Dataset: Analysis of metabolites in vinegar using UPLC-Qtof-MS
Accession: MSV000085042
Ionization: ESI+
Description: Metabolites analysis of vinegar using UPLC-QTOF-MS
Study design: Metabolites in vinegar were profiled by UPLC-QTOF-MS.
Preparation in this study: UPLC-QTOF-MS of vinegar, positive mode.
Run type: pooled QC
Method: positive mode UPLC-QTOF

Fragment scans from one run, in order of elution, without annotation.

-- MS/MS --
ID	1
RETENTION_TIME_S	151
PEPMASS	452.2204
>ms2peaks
mz:120.0807, y:1000
mz:240.2327, y:493
mz:279.1758, y:178
mz:279.1648, y:94
mz:357.2945, y:71
mz:85.0271, y:69
mz:146.0645, y:61
mz:174.0599, y:54
mz:233.1725, y:38
mz:98.0593, y:31

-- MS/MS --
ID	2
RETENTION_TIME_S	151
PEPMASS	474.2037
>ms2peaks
mz:474.2042, y:1000
mz:438.2662, y:695
mz:361.1176, y:466
mz:80.9477, y:357
mz:416.2860, y:205
mz:120.0842, y:77
mz:420.3011, y:76
mz:343.0993, y:28

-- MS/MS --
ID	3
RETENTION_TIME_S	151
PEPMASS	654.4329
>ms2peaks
mz:654.4321, y:1000
mz:184.0738, y:882
mz:572.3331, y:554
mz:483.3209, y:124
mz:425.3416, y:105
mz:296.1699, y:97
mz:572.2948, y:54
mz:146.9846, y:41

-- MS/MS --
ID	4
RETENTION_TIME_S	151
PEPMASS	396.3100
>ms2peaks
mz:357.2796, y:1000
mz:85.0267, y:621
mz:215.1786, y:417
mz:311.2725, y:382
mz:339.2655, y:361
mz:201.1650, y:355
mz:247.1627, y:308
mz:358.2791, y:230
mz:193.1148, y:207
mz:229.1961, y:205

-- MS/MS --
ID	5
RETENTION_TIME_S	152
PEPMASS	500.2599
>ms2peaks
mz:107.9657, y:1000
mz:415.2867, y:990
mz:357.2799, y:921
mz:108.0543, y:592
mz:500.2597, y:527
mz:437.2630, y:428
mz:339.2689, y:112
mz:321.2622, y:60
mz:464.2816, y:52
mz:161.1275, y:40

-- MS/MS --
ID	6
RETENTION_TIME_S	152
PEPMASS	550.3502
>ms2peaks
mz:184.0733, y:1000
mz:415.2800, y:309
mz:550.3505, y:197
mz:437.2677, y:135
mz:107.9662, y:111
mz:500.2651, y:94
mz:108.0520, y:87
mz:357.2722, y:74
mz:355.2577, y:53
mz:221.0845, y:50

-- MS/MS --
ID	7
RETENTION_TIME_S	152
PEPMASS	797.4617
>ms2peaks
mz:405.1714, y:1000
mz:727.5734, y:184
mz:797.4663, y:121
mz:184.0757, y:59
mz:738.4518, y:49
mz:727.4313, y:42

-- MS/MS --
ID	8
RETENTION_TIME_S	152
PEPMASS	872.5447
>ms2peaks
mz:872.5529, y:1000
mz:855.5190, y:235
mz:405.1705, y:102
mz:797.5323, y:29
mz:854.5010, y:24
mz:265.1652, y:22
mz:797.4420, y:21
mz:797.4936, y:21
mz:177.1096, y:19
mz:192.0684, y:18

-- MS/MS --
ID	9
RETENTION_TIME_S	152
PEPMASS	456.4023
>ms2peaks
mz:415.2794, y:1000
mz:456.4044, y:640
mz:454.3934, y:255
mz:85.0281, y:131
mz:395.3227, y:119
mz:392.2991, y:104
mz:412.1465, y:76
mz:397.3278, y:60
mz:358.2834, y:57
mz:295.2891, y:51

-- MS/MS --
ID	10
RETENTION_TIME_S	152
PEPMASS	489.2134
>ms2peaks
mz:96.9213, y:1000
mz:415.2828, y:285
mz:97.0397, y:119
mz:453.2280, y:103
mz:456.4110, y:93
mz:358.2842, y:73
mz:453.2474, y:62
mz:429.2698, y:40
mz:282.2570, y:32

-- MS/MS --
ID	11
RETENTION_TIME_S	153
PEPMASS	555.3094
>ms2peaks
mz:412.2883, y:1000
mz:537.2947, y:550
mz:184.0715, y:387
mz:454.2262, y:241
mz:537.3135, y:206
mz:183.0416, y:153
mz:415.2860, y:148
mz:395.1971, y:128
mz:366.2847, y:124
mz:548.3491, y:113

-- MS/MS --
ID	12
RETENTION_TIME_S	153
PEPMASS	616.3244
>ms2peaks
mz:520.2568, y:1000
mz:571.3107, y:838
mz:557.2908, y:604
mz:557.2621, y:207
mz:537.3158, y:203
mz:433.2859, y:182
mz:537.2816, y:169
mz:412.2881, y:134
mz:519.2511, y:133
mz:519.2896, y:133

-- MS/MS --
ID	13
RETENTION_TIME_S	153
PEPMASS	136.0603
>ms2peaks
mz:119.0365, y:1000
mz:136.0622, y:503
mz:92.0249, y:268
mz:109.0108, y:107
mz:109.0508, y:92
mz:94.0396, y:90
mz:91.0548, y:89
mz:67.0286, y:80
mz:94.0621, y:54
mz:77.0385, y:53

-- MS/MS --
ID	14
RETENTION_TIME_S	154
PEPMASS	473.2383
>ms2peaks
mz:437.2671, y:1000
mz:428.3759, y:665
mz:80.9468, y:448
mz:473.2416, y:334
mz:369.3040, y:109
mz:415.2852, y:95
mz:85.0284, y:89

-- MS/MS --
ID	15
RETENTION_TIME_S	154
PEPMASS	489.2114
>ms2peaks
mz:96.9202, y:1000
mz:437.2687, y:504
mz:133.0871, y:177
mz:97.0385, y:167
mz:453.2559, y:164
mz:89.0583, y:150
mz:177.1107, y:123
mz:82.9451, y:112
mz:453.2253, y:109
mz:87.0415, y:77

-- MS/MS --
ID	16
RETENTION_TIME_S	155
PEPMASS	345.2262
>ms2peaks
mz:240.2343, y:1000
mz:149.0952, y:226
mz:291.2057, y:165
mz:237.1548, y:149
mz:145.0956, y:136
mz:109.0631, y:135
mz:233.1482, y:123
mz:242.2367, y:113
mz:227.1771, y:97
mz:115.0710, y:86

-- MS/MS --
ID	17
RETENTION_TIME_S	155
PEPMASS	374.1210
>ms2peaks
mz:212.0702, y:1000
mz:374.1237, y:188
mz:356.2720, y:111
mz:140.0255, y:106
mz:180.0314, y:50
mz:357.2818, y:49
mz:356.1164, y:43
mz:141.0648, y:43

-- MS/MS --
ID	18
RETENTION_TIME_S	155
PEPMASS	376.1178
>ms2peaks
mz:214.0672, y:1000
mz:376.1207, y:219
mz:212.0695, y:193
mz:358.2842, y:170
mz:142.0211, y:102
mz:374.1273, y:89
mz:357.2910, y:65
mz:358.1141, y:57
mz:356.2761, y:54
mz:141.0671, y:52

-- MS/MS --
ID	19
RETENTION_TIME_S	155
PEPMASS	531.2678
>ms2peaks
mz:531.2700, y:1000
mz:337.2763, y:268
mz:195.0029, y:169
mz:439.2137, y:95
mz:509.3846, y:66
mz:176.9925, y:62
mz:139.0508, y:57
mz:357.2874, y:48
mz:340.2875, y:47
mz:513.2859, y:30

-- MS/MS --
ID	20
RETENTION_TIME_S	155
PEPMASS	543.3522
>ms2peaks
mz:151.0615, y:1000
mz:531.2733, y:714
mz:357.2816, y:351
mz:531.3818, y:267
mz:484.2564, y:200
mz:454.2166, y:158
mz:483.2413, y:91
mz:513.2533, y:56
mz:507.1659, y:56
mz:195.0040, y:46

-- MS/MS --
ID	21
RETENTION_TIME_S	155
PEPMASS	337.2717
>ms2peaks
mz:182.0826, y:1000
mz:154.0848, y:984
mz:158.0617, y:414
mz:175.0877, y:371
mz:130.0621, y:320
mz:260.0621, y:275
mz:150.0573, y:224
mz:78.9836, y:184
mz:85.0269, y:112
mz:205.0531, y:105

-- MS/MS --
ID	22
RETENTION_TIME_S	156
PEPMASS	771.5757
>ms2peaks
mz:343.2618, y:1000
mz:771.5845, y:423
mz:361.2755, y:392
mz:357.2800, y:337
mz:717.5999, y:314
mz:184.0733, y:282
mz:325.2545, y:133
mz:375.2962, y:105
mz:473.2477, y:86
mz:379.2826, y:81

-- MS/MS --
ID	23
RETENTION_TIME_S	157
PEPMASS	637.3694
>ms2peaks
mz:113.0333, y:1000
mz:245.0758, y:752
mz:184.0723, y:331
mz:578.4201, y:246
mz:357.2881, y:208
mz:602.3309, y:193
mz:133.0506, y:154

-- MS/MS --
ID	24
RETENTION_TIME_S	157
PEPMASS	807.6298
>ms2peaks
mz:415.2839, y:1000
mz:184.0723, y:137
mz:687.5369, y:56
mz:790.5278, y:39
mz:789.5709, y:37

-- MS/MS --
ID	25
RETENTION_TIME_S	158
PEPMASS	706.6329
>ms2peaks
mz:184.0732, y:1000
mz:701.5610, y:408
mz:185.0729, y:96
mz:336.0554, y:94
mz:672.4245, y:49
mz:389.0546, y:47
mz:442.0590, y:35
mz:683.5452, y:35

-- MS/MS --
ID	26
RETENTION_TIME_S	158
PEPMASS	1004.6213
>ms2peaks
mz:1004.6215, y:1000
mz:912.5213, y:160
mz:987.5724, y:159
mz:894.5784, y:115
mz:987.6272, y:45
mz:894.6022, y:43
mz:912.5623, y:15

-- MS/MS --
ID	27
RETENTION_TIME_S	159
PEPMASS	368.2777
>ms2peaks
mz:85.0273, y:1000
mz:368.2803, y:692
mz:109.0961, y:199
mz:95.0880, y:124
mz:189.1649, y:117
mz:60.0774, y:115
mz:57.0309, y:96
mz:123.1169, y:94
mz:105.0652, y:87
mz:83.0492, y:77

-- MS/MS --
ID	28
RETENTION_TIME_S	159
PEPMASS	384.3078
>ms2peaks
mz:212.0705, y:1000
mz:374.1244, y:101
mz:180.0303, y:90
mz:85.0260, y:89
mz:140.0243, y:88
mz:195.0445, y:83
mz:266.0910, y:61
mz:125.0155, y:58
mz:374.1147, y:58
mz:343.2554, y:55

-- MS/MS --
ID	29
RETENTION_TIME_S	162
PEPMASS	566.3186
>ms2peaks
mz:507.2527, y:1000
mz:566.3263, y:518
mz:383.2557, y:157
mz:562.3227, y:94
mz:146.9814, y:91
mz:503.2466, y:59
mz:503.2700, y:52
mz:562.3601, y:30

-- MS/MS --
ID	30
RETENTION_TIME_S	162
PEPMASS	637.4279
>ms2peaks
mz:524.3739, y:1000
mz:184.0730, y:479
mz:522.3597, y:109
mz:506.3630, y:44

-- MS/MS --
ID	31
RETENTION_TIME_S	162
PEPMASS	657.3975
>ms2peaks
mz:544.3419, y:1000
mz:524.3762, y:944
mz:184.0727, y:377
mz:485.2686, y:80
mz:506.3554, y:47
mz:523.3412, y:34

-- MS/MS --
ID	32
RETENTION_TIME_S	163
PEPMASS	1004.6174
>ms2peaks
mz:1001.6940, y:1000
mz:987.5807, y:128
mz:987.6127, y:102
mz:525.3864, y:44

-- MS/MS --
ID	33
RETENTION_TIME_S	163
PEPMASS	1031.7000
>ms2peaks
mz:1031.7081, y:1000
mz:1004.7040, y:331
mz:1004.7479, y:233
mz:1004.6113, y:218
mz:1004.6493, y:156
mz:524.3734, y:61
mz:522.3640, y:37
mz:1004.5612, y:25
mz:987.5967, y:25

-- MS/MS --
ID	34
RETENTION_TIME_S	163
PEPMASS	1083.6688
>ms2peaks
mz:1083.6754, y:1000
mz:1071.7299, y:293
mz:1071.7665, y:120
mz:560.3193, y:91
mz:562.3302, y:56
mz:1065.6935, y:18
mz:562.3078, y:13
mz:560.2877, y:13

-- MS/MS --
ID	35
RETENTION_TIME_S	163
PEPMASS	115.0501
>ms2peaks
mz:44.0502, y:1000
mz:45.0531, y:821
mz:43.0298, y:184

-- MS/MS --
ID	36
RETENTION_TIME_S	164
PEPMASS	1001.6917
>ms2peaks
mz:1001.7001, y:1000
mz:701.5604, y:132
mz:184.0733, y:113
mz:522.3575, y:38
mz:480.3506, y:32
mz:683.5568, y:18
mz:625.4612, y:7

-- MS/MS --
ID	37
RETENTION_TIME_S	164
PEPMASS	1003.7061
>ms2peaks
mz:1003.7137, y:1000
mz:1001.6902, y:337
mz:1001.7206, y:211
mz:524.3826, y:42
mz:480.3566, y:38
mz:522.3589, y:23
mz:480.3394, y:16
mz:523.3519, y:10

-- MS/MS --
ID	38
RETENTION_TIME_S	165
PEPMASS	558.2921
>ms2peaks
mz:499.2223, y:1000
mz:558.2996, y:693
mz:532.3591, y:320
mz:522.3063, y:227
mz:162.9558, y:160
mz:397.2975, y:99
mz:473.2643, y:72
mz:184.0713, y:63
mz:397.3104, y:40
mz:337.2764, y:36

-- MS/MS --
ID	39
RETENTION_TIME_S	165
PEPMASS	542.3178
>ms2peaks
mz:483.2511, y:1000
mz:146.9809, y:192
mz:337.2784, y:182
mz:184.0721, y:105
mz:86.0955, y:46
mz:359.2533, y:45

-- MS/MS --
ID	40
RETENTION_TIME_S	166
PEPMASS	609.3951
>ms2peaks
mz:496.3435, y:1000
mz:184.0737, y:758
mz:570.3595, y:176
mz:478.3289, y:52
mz:552.3475, y:32

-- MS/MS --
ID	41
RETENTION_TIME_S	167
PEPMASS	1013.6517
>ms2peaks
mz:1013.6646, y:1000
mz:496.3386, y:310
mz:184.0726, y:111
mz:518.3231, y:24
mz:520.3446, y:18
mz:494.3412, y:15
mz:478.3280, y:14

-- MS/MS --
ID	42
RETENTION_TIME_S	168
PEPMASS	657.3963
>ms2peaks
mz:184.0733, y:1000
mz:522.3564, y:964
mz:504.3478, y:282
mz:544.3433, y:258
mz:104.1060, y:109
mz:339.2878, y:32

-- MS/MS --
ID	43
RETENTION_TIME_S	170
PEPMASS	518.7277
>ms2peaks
mz:184.0728, y:1000
mz:510.3585, y:543
mz:492.3434, y:201
mz:104.1054, y:54

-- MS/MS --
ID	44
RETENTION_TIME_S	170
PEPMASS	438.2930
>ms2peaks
mz:266.2903, y:1000
mz:364.2678, y:208
mz:284.2969, y:207
mz:44.0493, y:99
mz:284.2784, y:69
mz:155.0094, y:51

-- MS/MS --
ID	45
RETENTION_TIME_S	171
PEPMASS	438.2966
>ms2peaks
mz:266.2897, y:1000
mz:284.2999, y:410
mz:364.2658, y:214
mz:438.2950, y:157
mz:420.2733, y:77
mz:420.2879, y:77
mz:44.0499, y:66
mz:193.0488, y:52
mz:155.0098, y:47

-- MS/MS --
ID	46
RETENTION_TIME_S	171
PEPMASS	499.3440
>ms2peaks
mz:184.0733, y:1000
mz:186.0777, y:922
mz:185.0764, y:662
mz:187.0793, y:172
mz:481.3389, y:73
mz:104.1052, y:44
mz:266.2823, y:34
mz:316.2810, y:32

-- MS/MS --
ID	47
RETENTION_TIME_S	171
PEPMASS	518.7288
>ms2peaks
mz:184.0723, y:1000
mz:504.3454, y:216
mz:185.0762, y:51
mz:459.2528, y:46
mz:86.0954, y:37
mz:460.2433, y:33
mz:104.1047, y:31
mz:146.9816, y:30

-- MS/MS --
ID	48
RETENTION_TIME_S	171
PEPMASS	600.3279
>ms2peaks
mz:600.3355, y:1000
mz:542.3190, y:880
mz:483.2452, y:749
mz:262.0487, y:262
mz:104.1056, y:226
mz:184.0720, y:162
mz:524.3235, y:57
mz:337.2815, y:55
mz:542.3532, y:46
mz:524.3047, y:46

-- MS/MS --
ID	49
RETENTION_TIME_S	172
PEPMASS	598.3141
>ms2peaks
mz:572.3712, y:1000
mz:598.3186, y:649
mz:554.3613, y:267
mz:262.0525, y:201
mz:184.0772, y:156
mz:104.1063, y:103

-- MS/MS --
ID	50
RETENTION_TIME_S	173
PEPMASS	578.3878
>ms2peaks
mz:548.3686, y:1000
mz:184.0737, y:273
mz:530.3551, y:235
mz:520.3434, y:207
mz:104.1063, y:128
mz:502.3203, y:42

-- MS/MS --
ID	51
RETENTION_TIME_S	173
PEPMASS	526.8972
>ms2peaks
mz:184.0730, y:1000
mz:498.3498, y:634
mz:104.1062, y:546
mz:185.0763, y:459
mz:497.3447, y:401
mz:186.0781, y:292
mz:480.3348, y:192
mz:105.1096, y:187
mz:508.3657, y:146
mz:509.3667, y:124

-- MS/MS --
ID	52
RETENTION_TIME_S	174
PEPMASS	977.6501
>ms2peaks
mz:977.6626, y:1000
mz:545.3472, y:387
mz:184.0722, y:101
mz:496.3440, y:99
mz:527.3290, y:49
mz:104.1057, y:46
mz:185.0757, y:32
mz:527.3477, y:28
mz:482.3301, y:26
mz:585.4349, y:15

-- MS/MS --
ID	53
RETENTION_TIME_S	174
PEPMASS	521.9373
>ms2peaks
mz:184.0727, y:1000
mz:104.1061, y:497
mz:504.3463, y:307
mz:496.3405, y:100
mz:478.3300, y:35
mz:339.2894, y:33

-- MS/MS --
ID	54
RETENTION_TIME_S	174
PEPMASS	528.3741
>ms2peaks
mz:524.3724, y:1000
mz:184.0728, y:252
mz:506.3603, y:252
mz:104.1059, y:114

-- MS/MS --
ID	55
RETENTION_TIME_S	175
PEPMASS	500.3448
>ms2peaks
mz:482.3438, y:1000
mz:184.0748, y:975
mz:186.0788, y:850
mz:185.0775, y:684
mz:104.1087, y:465
mz:457.2361, y:461
mz:105.1089, y:442
mz:187.0838, y:311
mz:482.3213, y:105
mz:441.2472, y:101

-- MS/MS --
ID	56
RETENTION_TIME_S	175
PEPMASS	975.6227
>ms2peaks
mz:522.3567, y:1000
mz:184.0729, y:302
mz:504.3448, y:268
mz:104.1061, y:114

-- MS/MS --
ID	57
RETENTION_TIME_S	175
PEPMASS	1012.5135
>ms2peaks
mz:520.3399, y:1000
mz:518.3337, y:461
mz:494.3122, y:400
mz:519.3309, y:307
mz:521.3320, y:231
mz:1009.4990, y:214
mz:457.2252, y:192
mz:511.3611, y:153
mz:510.3702, y:152
mz:521.3549, y:103

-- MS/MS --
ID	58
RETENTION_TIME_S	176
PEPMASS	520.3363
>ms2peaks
mz:520.3433, y:1000
mz:184.0793, y:775
mz:104.1088, y:447
mz:502.3292, y:277
mz:337.2739, y:29
mz:86.0953, y:24
mz:258.1099, y:23

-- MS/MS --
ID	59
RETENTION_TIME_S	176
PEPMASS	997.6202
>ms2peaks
mz:520.3387, y:1000
mz:496.3406, y:796
mz:987.6484, y:513
mz:494.3304, y:60

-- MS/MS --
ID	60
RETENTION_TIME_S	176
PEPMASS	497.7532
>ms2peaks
mz:184.0729, y:1000
mz:104.1061, y:479
mz:185.0761, y:286
mz:479.3339, y:210
mz:105.1092, y:121
mz:480.3366, y:50
mz:86.0953, y:49
mz:314.2773, y:43
mz:186.0767, y:38
